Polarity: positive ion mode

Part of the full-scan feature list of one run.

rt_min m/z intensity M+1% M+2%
16.13 652.670 6.1e1 - -
16.13 647.629 3.8e1 - -
16.13 625.633 3.7e1 - -
16.13 508.476 3.4e1 - -
16.13 556.577 3.0e1 - -
16.13 561.510 2.9e1 - -
16.13 639.649 2.7e1 - -
16.13 568.571 7.9e1 - -
16.13 676.656 4.9e1 - -
16.13 635.615 4.0e1 - -
16.13 631.589 3.6e1 - -
16.13 714.686 3.4e1 - -
16.13 484.480 2.8e1 - -
16.14 596.599 5.8e1 - -
16.14 595.600 4.1e1 - -
16.14 656.601 3.7e1 - -
16.14 589.545 3.3e1 - -
16.14 710.460 3.0e1 - -
16.14 621.430 2.6e1 - -
16.14 655.602 2.2e1 - -
16.15 600.549 4.2e1 - -
16.15 522.493 3.9e1 - -
16.15 537.520 3.3e1 - -
16.15 570.586 3.3e1 - -
16.15 716.697 2.9e1 - -
16.15 586.537 2.7e1 - -
16.15 730.720 2.2e1 - -
16.16 574.532 5.8e1 - -
16.16 413.264 4.8e1 - -
16.16 542.561 3.1e1 - -
16.16 626.552 2.9e1 - -
16.16 657.597 2.5e1 - -
16.16 735.456 2.1e1 - -
16.17 604.570 7.4e1 60 -
16.17 358.306 5.6e1 - -
16.17 671.635 3.6e1 - -
16.17 720.735 3.5e1 - -
16.17 651.662 3.4e1 - -
16.17 609.609 3.4e1 - -
16.17 240.230 3.1e1 - -
